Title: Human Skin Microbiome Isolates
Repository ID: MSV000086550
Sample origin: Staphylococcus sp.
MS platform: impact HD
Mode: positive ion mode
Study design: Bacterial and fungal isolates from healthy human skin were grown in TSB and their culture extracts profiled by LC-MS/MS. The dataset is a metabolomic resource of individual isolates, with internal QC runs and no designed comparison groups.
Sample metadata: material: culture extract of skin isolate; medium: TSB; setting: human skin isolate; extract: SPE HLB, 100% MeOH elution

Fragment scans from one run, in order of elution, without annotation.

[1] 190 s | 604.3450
166.0371 [999], 183.1270 [606], 211.1246 [643], 249.1188 [168], 251.1342 [236], 261.1194 [212], 279.1311 [695], 326.1962 [294], 376.1898 [240], 489.2781 [183]

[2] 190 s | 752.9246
215.1200 [999], 226.1006 [197], 229.1369 [264], 340.1513 [353], 344.1716 [290], 453.2410 [386], 635.3521 [201], 638.3512 [254], 653.3629 [463], 654.3655 [203]

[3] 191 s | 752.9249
215.1199 [999], 226.1009 [192], 340.1513 [289], 344.1720 [241], 453.2408 [320], 635.3518 [159], 636.3427 [150], 638.3516 [264], 653.3629 [422], 654.3646 [174]

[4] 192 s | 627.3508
155.0562 [279], 217.1146 [209], 229.1368 [999], 230.1401 [155], 245.1117 [176], 286.1625 [423], 383.2208 [943], 384.2239 [242], 530.2948 [92], 627.3502 [277]

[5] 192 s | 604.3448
166.0369 [999], 183.1270 [639], 211.1244 [616], 229.1367 [305], 249.1183 [193], 251.1344 [217], 261.1185 [204], 279.1306 [625], 326.1961 [266], 376.1896 [215]

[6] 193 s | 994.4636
233.1110 [335], 261.1081 [745], 359.1114 [242], 376.1786 [999], 377.1818 [208], 489.2664 [206], 506.1858 [334], 618.2881 [267], 619.2737 [526], 799.4398 [225]

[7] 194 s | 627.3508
155.0558 [272], 217.1147 [268], 229.1365 [999], 230.1402 [193], 263.1239 [310], 286.1625 [301], 326.1958 [301], 327.1996 [258], 360.1825 [484], 383.2208 [619]

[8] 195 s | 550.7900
136.0480 [201], 155.0562 [131], 183.1271 [162], 213.0677 [144], 217.1147 [144], 230.0958 [999], 231.0985 [126], 235.1266 [185], 337.2133 [372], 365.2097 [264]

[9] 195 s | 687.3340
70.0266 [68], 167.0577 [68], 212.0836 [197], 217.0630 [186], 229.1368 [999], 230.1397 [140], 288.1058 [88], 440.2451 [222], 534.2176 [154], 685.3683 [212]

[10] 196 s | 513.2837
70.0265 [112], 120.0506 [134], 171.1257 [305], 217.1147 [142], 245.0975 [999], 246.1007 [145], 342.1715 [294], 427.2646 [136], 455.2606 [315], 472.2876 [151]

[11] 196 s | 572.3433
70.0267 [142], 120.0507 [128], 169.1096 [392], 197.1075 [307], 217.1147 [287], 245.1120 [243], 279.1566 [198], 376.2151 [360], 473.2717 [999], 474.2747 [359]

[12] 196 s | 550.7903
70.0265 [132], 136.0478 [228], 155.0560 [157], 183.1273 [192], 213.0678 [163], 217.1147 [152], 230.0958 [999], 235.1267 [187], 337.2133 [386], 365.2094 [269]

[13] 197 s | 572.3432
70.0267 [148], 169.1098 [432], 197.1075 [333], 206.0976 [136], 217.1145 [295], 245.1118 [260], 279.1562 [207], 376.2150 [380], 473.2717 [999], 474.2751 [353]

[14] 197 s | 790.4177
155.0563 [119], 229.1371 [597], 233.1111 [166], 261.1083 [209], 286.1631 [279], 383.2213 [999], 384.2244 [230], 408.1858 [95], 530.2955 [166], 790.4176 [911]

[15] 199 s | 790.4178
155.0563 [132], 229.1369 [669], 233.1112 [178], 261.1083 [213], 286.1631 [307], 383.2214 [999], 384.2245 [234], 408.1857 [101], 530.2955 [154], 790.4175 [774]

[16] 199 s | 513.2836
70.0266 [406], 116.0402 [319], 199.0870 [371], 217.1146 [262], 227.0844 [438], 245.1031 [454], 283.1149 [999], 342.1712 [303], 344.1709 [398], 455.2613 [360]

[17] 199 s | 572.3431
116.0402 [273], 169.1099 [446], 187.0855 [419], 197.1075 [359], 217.1145 [325], 245.1119 [312], 279.1564 [218], 376.2150 [377], 473.2721 [999], 474.2753 [347]

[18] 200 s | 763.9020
147.0502 [139], 217.1146 [56], 227.0850 [53], 244.1127 [999], 245.1143 [179], 337.2137 [91], 365.2098 [104], 609.3394 [62], 656.3266 [151], 657.3289 [60]

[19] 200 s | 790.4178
155.0563 [138], 229.1371 [741], 233.1111 [181], 244.1125 [162], 261.1086 [211], 286.1629 [287], 383.2213 [999], 384.2243 [204], 530.2963 [164], 790.4176 [695]

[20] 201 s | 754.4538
169.1097 [117], 197.1076 [247], 229.1368 [215], 244.1125 [81], 263.1244 [277], 296.1841 [341], 360.1832 [999], 361.1860 [247], 395.2579 [124], 754.4634 [755]

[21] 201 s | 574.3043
116.0400 [380], 171.1258 [420], 187.0862 [560], 215.1201 [696], 229.1369 [260], 426.2115 [319], 473.2727 [435], 474.7396 [999], 475.2411 [644], 475.7427 [268]

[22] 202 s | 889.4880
217.1148 [95], 229.1370 [285], 245.1122 [99], 263.1239 [89], 286.1630 [120], 383.2213 [999], 384.2244 [219], 627.3509 [368], 628.3541 [149], 889.4875 [238]

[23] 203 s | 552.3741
70.0266 [101], 86.0612 [50], 183.1268 [395], 184.1302 [49], 211.1245 [494], 212.1276 [78], 229.1367 [999], 230.1398 [142], 324.2169 [102], 552.3741 [89]

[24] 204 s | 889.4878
217.1148 [96], 229.1369 [285], 245.1120 [102], 263.1241 [89], 286.1630 [122], 383.2213 [999], 384.2243 [219], 627.3507 [358], 628.3538 [140], 889.4873 [220]

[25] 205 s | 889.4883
217.1146 [101], 229.1369 [297], 245.1118 [104], 263.1242 [87], 286.1630 [120], 383.2211 [999], 384.2242 [221], 627.3505 [351], 628.3538 [140], 889.4868 [213]

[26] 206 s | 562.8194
70.0267 [320], 171.1255 [881], 199.0869 [643], 199.1236 [367], 227.0845 [904], 229.1004 [320], 245.1107 [387], 342.1715 [569], 344.1717 [999], 455.2608 [744]

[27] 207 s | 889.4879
217.1146 [103], 229.1370 [345], 245.1117 [125], 263.1239 [88], 286.1628 [128], 383.2212 [999], 384.2245 [201], 627.3504 [328], 628.3539 [129], 889.4866 [195]

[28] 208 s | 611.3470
169.1098 [99], 197.1075 [171], 245.0966 [999], 246.1006 [130], 296.1837 [215], 342.1713 [131], 395.2574 [115], 455.2599 [126], 583.3225 [215], 584.3267 [91]

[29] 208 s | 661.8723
229.1370 [145], 244.1126 [95], 245.0967 [999], 246.1005 [127], 298.1637 [101], 342.1720 [85], 397.2377 [139], 455.2600 [100], 496.3087 [181], 583.3229 [200]

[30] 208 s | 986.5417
229.1373 [154], 245.1104 [134], 337.2132 [321], 365.2095 [553], 480.2779 [999], 481.2803 [250], 482.2917 [178], 609.3392 [135], 724.4051 [311], 986.5393 [528]

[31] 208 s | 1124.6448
229.1367 [127], 365.2105 [146], 583.3237 [322], 594.3235 [284], 781.4652 [338], 782.4668 [167], 926.5044 [999], 927.5054 [492], 928.5065 [175], 1124.6437 [408]

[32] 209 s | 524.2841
130.0366 [262], 169.0524 [730], 181.0745 [512], 215.1198 [911], 225.1204 [605], 266.1138 [325], 282.1463 [834], 310.1432 [999], 395.2209 [579], 411.1962 [388]

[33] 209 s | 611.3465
116.0399 [149], 197.1071 [202], 229.1364 [185], 245.0969 [999], 259.1401 [193], 287.1360 [167], 296.1845 [254], 342.1711 [151], 455.2604 [158], 583.3233 [234]

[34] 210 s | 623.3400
70.0265 [181], 212.0834 [282], 229.1367 [952], 281.1359 [191], 393.9629 [217], 455.9828 [207], 475.9893 [239], 477.9850 [374], 540.0048 [999], 558.0149 [293]

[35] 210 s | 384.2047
70.0267 [999], 86.0615 [98], 116.0391 [89], 126.0619 [126], 142.0594 [143], 154.0603 [93], 207.0934 [136], 215.1199 [601], 266.1496 [122], 267.1190 [225]

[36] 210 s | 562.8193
70.0266 [370], 171.1252 [704], 199.0866 [514], 227.0849 [805], 229.1369 [999], 245.1109 [388], 326.1956 [744], 342.1714 [519], 344.1708 [847], 455.2605 [602]

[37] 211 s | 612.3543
171.1258 [689], 199.0871 [368], 199.1235 [999], 227.0847 [570], 245.0986 [490], 342.1709 [367], 344.1716 [975], 455.2606 [399], 583.3227 [753], 584.3261 [301]

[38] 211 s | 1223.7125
455.2606 [166], 583.3240 [501], 584.3263 [162], 752.4730 [197], 880.5341 [642], 881.5377 [298], 926.5038 [999], 927.5076 [483], 928.5108 [141], 1223.7115 [816]

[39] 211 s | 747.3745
70.0266 [82], 233.1111 [999], 234.1144 [153], 261.1081 [470], 262.1109 [80], 279.1217 [97], 372.1835 [100], 376.1785 [282], 377.1814 [75], 469.2407 [149]

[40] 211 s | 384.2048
70.0266 [999], 120.0506 [534], 171.1250 [263], 199.1235 [330], 215.1009 [195], 215.1176 [204], 217.1158 [225], 229.1364 [209], 245.1199 [183], 302.1460 [239]

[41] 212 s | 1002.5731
229.1369 [267], 286.1633 [87], 383.2215 [999], 384.2246 [194], 620.3452 [78], 627.3508 [442], 628.3542 [166], 790.4186 [157], 791.4186 [75], 1002.5720 [306]

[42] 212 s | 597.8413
142.0957 [541], 199.0871 [389], 227.0849 [662], 229.1000 [230], 244.1124 [292], 342.1711 [598], 344.1720 [999], 455.2608 [543], 583.3231 [859], 584.3260 [353]

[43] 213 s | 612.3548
142.0953 [722], 171.1259 [669], 199.1230 [999], 227.0843 [707], 229.1367 [475], 245.1018 [402], 342.1706 [443], 344.1711 [943], 455.2609 [440], 583.3224 [781]

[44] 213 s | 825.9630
227.0847 [312], 230.0962 [229], 244.1125 [374], 296.1839 [169], 344.1717 [999], 345.1742 [199], 583.3238 [452], 707.4116 [250], 725.4217 [466], 726.4238 [214]

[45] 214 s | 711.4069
199.0871 [217], 227.0846 [415], 229.0999 [138], 298.1639 [138], 344.1713 [999], 345.1744 [203], 397.2379 [230], 496.3096 [256], 583.3229 [317], 584.3264 [129]

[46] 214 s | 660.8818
197.1077 [262], 199.0871 [263], 227.0845 [503], 229.1002 [191], 245.0988 [167], 296.1837 [377], 344.1716 [999], 345.1749 [209], 395.2578 [174], 583.3224 [323]

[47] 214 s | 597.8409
116.0399 [289], 183.1269 [584], 211.1246 [779], 227.0853 [288], 247.1029 [999], 275.0995 [883], 326.1958 [447], 344.1720 [412], 372.1586 [291], 583.3235 [348]

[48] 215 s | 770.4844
199.1232 [83], 211.1243 [63], 229.1364 [102], 244.1121 [56], 245.1107 [91], 326.1955 [59], 360.1827 [80], 376.2150 [133], 473.2718 [999], 474.2750 [313]

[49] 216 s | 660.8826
197.1080 [300], 199.0871 [309], 227.0844 [514], 229.1004 [191], 296.1841 [409], 344.1717 [999], 345.1745 [187], 395.2573 [179], 455.2611 [192], 583.3222 [350]

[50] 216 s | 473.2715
118.0346 [291], 174.1046 [877], 175.1079 [146], 215.0998 [516], 215.1183 [579], 231.1312 [999], 232.1347 [185], 259.1288 [458], 360.1823 [438], 361.1860 [122]

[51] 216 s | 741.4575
142.0956 [156], 217.1143 [61], 229.1367 [68], 241.1739 [63], 245.1118 [90], 269.1714 [61], 360.1821 [58], 376.2145 [156], 473.2715 [999], 474.2746 [320]

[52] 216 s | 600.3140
70.0270 [94], 116.0400 [141], 183.1268 [502], 211.1244 [400], 229.1368 [212], 230.0964 [99], 247.1028 [999], 248.1050 [174], 275.0996 [469], 326.1964 [158]

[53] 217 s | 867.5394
169.1096 [59], 197.1078 [142], 296.1843 [252], 376.2155 [83], 395.2582 [101], 473.2718 [999], 474.2751 [282], 492.3137 [55], 572.3434 [50], 867.5379 [186]

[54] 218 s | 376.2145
91.0197 [114], 106.0330 [313], 118.0346 [271], 174.1044 [999], 175.1075 [163], 217.1143 [309], 218.1174 [57], 231.1313 [292], 259.1275 [64], 263.1237 [490]

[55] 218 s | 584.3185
183.1270 [485], 211.1247 [361], 219.0945 [169], 229.1367 [461], 231.1062 [999], 232.1097 [160], 236.1218 [335], 259.1039 [409], 326.1964 [578], 360.1821 [165]

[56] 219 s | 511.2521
70.0267 [37], 130.0366 [149], 227.0998 [999], 228.1030 [171], 229.1366 [74], 255.0969 [787], 256.1003 [166], 283.0937 [181], 284.0972 [35]

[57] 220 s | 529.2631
70.0264 [27], 130.0362 [92], 227.0998 [861], 228.1030 [136], 229.1365 [120], 255.0969 [999], 256.1003 [202], 283.0938 [251], 284.0970 [59]

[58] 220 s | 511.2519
130.0365 [145], 227.0998 [999], 228.1025 [162], 229.1366 [78], 252.1336 [64], 255.0966 [787], 256.1005 [150], 268.0567 [117], 283.0941 [168], 335.1394 [84]

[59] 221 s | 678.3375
183.1269 [503], 211.1245 [460], 229.1367 [99], 258.0464 [185], 325.1298 [999], 326.1328 [213], 326.1961 [204], 353.1263 [500], 354.1298 [114], 450.1830 [96]

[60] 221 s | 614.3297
116.0398 [158], 183.1270 [430], 211.1245 [364], 229.1366 [182], 259.1037 [353], 261.1194 [999], 262.1218 [164], 289.1164 [352], 326.1961 [132], 611.3140 [135]

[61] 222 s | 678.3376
116.0401 [84], 183.1269 [510], 211.1244 [462], 258.0467 [183], 325.1296 [999], 326.1325 [195], 326.1964 [199], 353.1260 [481], 354.1291 [115], 450.1830 [94]

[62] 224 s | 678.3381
116.0397 [96], 183.1270 [499], 211.1245 [464], 229.1369 [105], 258.0466 [186], 325.1299 [999], 326.1331 [197], 326.1960 [193], 353.1261 [473], 354.1295 [107]

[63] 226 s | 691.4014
183.1272 [574], 211.1244 [922], 227.0847 [559], 229.1364 [441], 250.1025 [697], 326.1965 [675], 344.1713 [943], 363.1928 [689], 583.3218 [999], 688.4031 [505]

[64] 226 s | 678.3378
116.0401 [305], 183.1268 [836], 211.1248 [625], 229.1371 [738], 244.1129 [236], 245.1013 [264], 325.1297 [999], 326.1963 [566], 353.1251 [460], 473.2726 [351]

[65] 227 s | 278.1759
91.0197 [470], 105.0376 [545], 117.0394 [641], 155.0600 [378], 179.0622 [349], 191.0641 [999], 205.0808 [546], 218.0901 [688], 233.1146 [807], 278.1759 [369]

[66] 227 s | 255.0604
154.0393 [202], 155.0394 [31], 181.0532 [999], 182.0552 [116], 209.0512 [569], 210.0537 [56], 227.0635 [816], 228.0670 [93], 255.0612 [33]

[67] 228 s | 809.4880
229.1373 [70], 244.1132 [42], 245.1085 [70], 342.1712 [73], 360.1822 [61], 376.2153 [115], 473.2713 [999], 474.2748 [314], 475.2771 [69], 751.4391 [48]

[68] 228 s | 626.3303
116.0399 [94], 183.1269 [524], 206.0360 [133], 211.1245 [393], 273.1202 [999], 274.1234 [174], 301.1171 [553], 302.1199 [103], 326.1963 [134], 398.1749 [152]

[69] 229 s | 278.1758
91.0196 [464], 105.0377 [570], 117.0393 [697], 155.0601 [395], 179.0620 [368], 191.0638 [999], 205.0808 [559], 218.0899 [696], 233.1144 [794], 278.1760 [352]

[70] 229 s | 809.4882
211.1244 [51], 229.1371 [69], 245.1091 [50], 342.1698 [57], 360.1829 [103], 376.2148 [105], 473.2717 [999], 474.2747 [305], 475.2787 [62], 751.4367 [51]

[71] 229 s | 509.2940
70.0269 [538], 116.0396 [274], 156.0765 [220], 183.1263 [148], 206.0372 [122], 229.1361 [155], 273.1207 [545], 281.1357 [999], 282.1392 [230], 301.1161 [133]

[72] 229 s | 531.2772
70.0266 [129], 116.0399 [122], 229.1364 [333], 251.1215 [122], 280.1305 [301], 321.1314 [244], 348.1798 [255], 434.2216 [394], 435.2231 [125], 531.2774 [999]

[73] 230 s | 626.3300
183.1270 [526], 206.0361 [141], 211.1244 [381], 273.1202 [999], 274.1235 [174], 301.1170 [527], 302.1199 [108], 326.1959 [122], 398.1748 [123], 623.0322 [100]

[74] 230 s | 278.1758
91.0197 [535], 105.0375 [576], 117.0393 [700], 155.0599 [418], 179.0628 [365], 191.0637 [999], 204.0727 [356], 205.0808 [589], 218.0899 [693], 233.1147 [798]

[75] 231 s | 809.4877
211.1245 [67], 229.1368 [104], 244.1125 [69], 245.1084 [67], 326.1963 [74], 342.1696 [76], 360.1819 [126], 376.2149 [108], 473.2715 [999], 474.2750 [331]

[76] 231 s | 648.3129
229.1360 [204], 244.1115 [156], 295.1039 [146], 348.1799 [122], 461.2675 [108], 532.2720 [161], 551.2574 [244], 645.3581 [470], 646.3615 [174], 648.3124 [999]

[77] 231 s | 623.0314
183.1267 [566], 211.1244 [417], 229.1367 [260], 273.1199 [999], 301.1170 [551], 326.1962 [217], 477.9849 [213], 540.0040 [544], 558.0154 [182], 623.0320 [520]

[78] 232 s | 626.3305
116.0396 [139], 183.1268 [594], 206.0358 [147], 211.1244 [411], 229.1367 [319], 273.1202 [999], 274.1229 [175], 301.1166 [490], 623.0319 [706], 624.0335 [172]

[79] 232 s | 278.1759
91.0195 [427], 105.0376 [430], 117.0392 [559], 155.0600 [310], 179.0617 [330], 191.0638 [999], 204.0723 [287], 205.0807 [476], 218.0899 [551], 233.1143 [645]

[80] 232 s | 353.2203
123.0258 [96], 137.0799 [57], 179.0951 [999], 180.0986 [120], 207.0940 [43], 235.0898 [466], 236.0916 [81], 247.1023 [65], 351.2035 [138], 353.2213 [139]

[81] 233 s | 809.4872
229.1367 [323], 244.1122 [999], 245.1111 [190], 326.1965 [163], 473.2711 [702], 474.2737 [170], 548.3210 [436], 549.3245 [163], 791.4492 [767], 792.4516 [436]

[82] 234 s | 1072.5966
227.0846 [161], 245.0980 [144], 326.1955 [152], 344.1715 [999], 345.1736 [152], 583.3219 [408], 584.3254 [144], 823.4233 [246], 926.5033 [415], 927.5068 [239]

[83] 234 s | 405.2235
70.0272 [500], 130.0360 [712], 147.0495 [495], 223.1258 [999], 229.1148 [491], 244.1122 [539], 324.1956 [770], 342.2076 [815], 370.2052 [435], 391.2626 [435]

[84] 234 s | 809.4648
183.1271 [177], 211.1244 [196], 229.1372 [437], 244.1129 [999], 245.1125 [174], 324.1943 [188], 326.1963 [192], 473.2717 [275], 548.3231 [346], 791.4484 [334]

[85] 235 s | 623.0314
331.9435 [118], 393.9638 [227], 413.9702 [140], 415.9661 [145], 455.9821 [194], 475.9899 [231], 477.9852 [340], 540.0043 [999], 558.0156 [346], 623.0320 [903]

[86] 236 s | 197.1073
70.0268 [328], 72.0424 [175], 98.0263 [379], 100.0423 [132], 124.0828 [382], 141.1110 [103], 153.0399 [150], 154.0470 [999], 169.1097 [305], 197.1071 [303]

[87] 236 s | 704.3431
183.1270 [408], 211.1248 [480], 229.1362 [293], 244.1124 [155], 326.1965 [274], 351.1357 [999], 352.1387 [229], 379.1317 [444], 380.1354 [138], 476.1913 [121]

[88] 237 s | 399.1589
167.0360 [173], 185.0488 [375], 186.0520 [53], 195.0334 [83], 213.0467 [222], 214.0491 [36], 248.1021 [163], 249.1041 [37], 266.1136 [999], 267.1165 [200]

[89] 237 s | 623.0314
331.9424 [106], 393.9623 [225], 413.9700 [123], 415.9653 [130], 455.9817 [194], 475.9893 [217], 477.9854 [391], 540.0040 [999], 558.0150 [323], 623.0317 [958]

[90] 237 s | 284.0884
140.0212 [63], 148.9839 [34], 167.0362 [959], 168.0392 [138], 185.0488 [999], 186.0530 [108], 195.0340 [99], 213.0455 [243], 214.0480 [33], 238.0802 [250]

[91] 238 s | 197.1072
70.0268 [435], 72.0436 [181], 98.0267 [500], 124.0828 [629], 132.9302 [92], 137.0438 [188], 153.0404 [232], 154.0480 [999], 169.1102 [374], 197.1076 [441]

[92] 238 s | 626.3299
183.1270 [731], 188.0235 [173], 206.0359 [205], 211.1244 [535], 273.1200 [999], 274.1233 [163], 301.1167 [577], 326.1958 [177], 398.1752 [216], 623.0313 [313]

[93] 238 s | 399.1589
167.0366 [125], 185.0486 [320], 186.0515 [45], 195.0339 [85], 213.0466 [211], 248.1022 [178], 258.0480 [34], 266.1136 [999], 267.1166 [237], 325.1303 [53]

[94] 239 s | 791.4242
183.1267 [249], 211.1244 [138], 229.1365 [999], 230.1395 [118], 325.1300 [675], 326.1328 [121], 353.1256 [591], 354.1288 [127], 439.2850 [148], 450.1837 [133]

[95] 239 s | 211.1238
70.0261 [686], 98.0260 [569], 114.0602 [382], 138.1005 [521], 154.0482 [836], 167.0362 [246], 169.0524 [999], 183.1264 [314], 193.0544 [847], 211.1240 [820]

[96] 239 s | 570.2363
116.0398 [59], 213.0472 [59], 213.1027 [62], 229.1353 [105], 250.0811 [999], 251.0844 [182], 278.0780 [265], 324.0709 [59], 342.0804 [158], 506.2368 [101]

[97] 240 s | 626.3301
116.0401 [148], 183.1269 [773], 188.0237 [194], 206.0361 [239], 211.1245 [510], 273.1201 [999], 274.1230 [181], 301.1168 [588], 398.1740 [176], 623.0314 [150]

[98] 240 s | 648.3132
217.0995 [53], 229.1364 [48], 296.0905 [74], 324.0865 [142], 348.1790 [58], 438.1688 [93], 505.2498 [101], 551.2579 [233], 552.2620 [76], 648.3130 [999]

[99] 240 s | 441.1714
167.0362 [137], 185.0488 [333], 195.0341 [92], 213.0465 [274], 248.1015 [116], 266.1135 [999], 267.1170 [237], 280.1299 [482], 281.1334 [109], 296.0894 [172]

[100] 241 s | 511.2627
70.0271 [245], 120.0499 [231], 229.1367 [498], 245.0974 [599], 266.1141 [231], 273.1193 [999], 280.1288 [545], 301.1172 [430], 407.1525 [299], 440.6913 [255]

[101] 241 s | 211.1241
70.0271 [149], 98.0263 [166], 138.0997 [207], 140.0217 [110], 154.0479 [169], 167.0354 [242], 169.0522 [999], 183.1258 [101], 193.0548 [932], 211.1241 [185]

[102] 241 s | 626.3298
116.0400 [154], 183.1268 [750], 188.0234 [183], 206.0360 [225], 211.1242 [481], 273.1198 [999], 274.1225 [168], 301.1166 [557], 398.1743 [155], 623.0315 [317]

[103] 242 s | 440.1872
167.0361 [128], 185.0484 [291], 186.0518 [44], 195.0339 [92], 213.0460 [230], 266.1137 [235], 280.1299 [999], 281.1328 [244], 296.0905 [75], 308.1267 [68]

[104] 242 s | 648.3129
116.0400 [85], 217.0993 [168], 229.1362 [242], 244.1114 [203], 296.0913 [226], 324.0863 [446], 505.2544 [132], 551.2564 [272], 552.2603 [92], 648.3126 [999]

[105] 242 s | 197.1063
70.0270 [529], 72.0433 [170], 98.0272 [436], 108.0382 [388], 124.0841 [458], 126.0019 [188], 141.1119 [148], 153.0396 [151], 154.0475 [999], 169.1099 [364]

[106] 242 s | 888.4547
229.1370 [672], 244.1114 [171], 245.1075 [118], 286.1634 [206], 326.1965 [143], 344.1707 [123], 359.1507 [217], 360.1825 [106], 383.2213 [999], 384.2238 [232]

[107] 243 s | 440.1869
167.0362 [129], 185.0489 [270], 186.0520 [48], 195.0338 [79], 213.0465 [204], 214.0489 [42], 262.1169 [33], 280.1301 [999], 281.1330 [243], 308.1254 [67]

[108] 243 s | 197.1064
70.0263 [469], 98.0259 [564], 108.0367 [318], 124.0834 [363], 126.0480 [110], 141.1103 [142], 153.0419 [129], 154.0482 [999], 169.1099 [300], 197.1072 [530]

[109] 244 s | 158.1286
74.9726 [84], 82.9459 [69], 83.9786 [121], 92.9858 [194], 111.9967 [178], 115.0226 [152], 117.0273 [174], 130.0365 [999], 143.0479 [196], 148.9844 [107]

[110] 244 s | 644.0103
116.0407 [239], 183.1264 [196], 211.1245 [309], 229.1363 [318], 287.1726 [999], 288.1750 [432], 315.1669 [257], 316.1725 [195], 326.1950 [240], 644.0074 [275]

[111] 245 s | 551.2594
147.0499 [48], 185.0487 [65], 213.0464 [81], 244.1118 [105], 264.0976 [95], 280.1303 [999], 281.1329 [233], 292.0945 [43], 308.1268 [290], 309.1292 [78]

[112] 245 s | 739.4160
183.1267 [210], 211.1244 [135], 229.1365 [999], 230.1400 [136], 273.1198 [631], 274.1229 [107], 301.1167 [688], 302.1198 [124], 398.1741 [305], 439.2855 [107]

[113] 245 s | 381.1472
105.0010 [999], 106.0050 [102], 146.0078 [105], 163.0360 [69], 186.0796 [31], 231.1065 [222], 232.1089 [34], 280.1316 [63], 304.1059 [109], 381.1476 [184]

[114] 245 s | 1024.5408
245.0975 [480], 295.1520 [739], 392.2111 [739], 511.2870 [354], 539.2832 [999], 540.2882 [306], 583.3223 [600], 584.3259 [252], 652.3716 [633], 653.3746 [247]

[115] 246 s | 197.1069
70.0263 [334], 72.0438 [144], 98.0267 [372], 98.9422 [121], 100.0433 [96], 124.0827 [371], 153.0395 [184], 154.0470 [999], 169.1082 [305], 197.1067 [350]

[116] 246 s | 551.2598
147.0499 [52], 167.0352 [32], 185.0489 [70], 213.0469 [81], 244.1124 [115], 264.0974 [57], 280.1303 [999], 281.1336 [213], 308.1271 [268], 309.1304 [58]

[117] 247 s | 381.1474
105.0013 [999], 106.0043 [86], 146.0084 [157], 191.0837 [41], 209.0973 [238], 231.1052 [182], 237.0930 [57], 280.1280 [48], 304.1074 [163], 381.1476 [215]

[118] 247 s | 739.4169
183.1266 [253], 211.1247 [116], 229.1362 [999], 230.1399 [134], 273.1206 [525], 301.1163 [629], 302.1205 [157], 398.1731 [232], 407.1968 [142], 473.2709 [179]
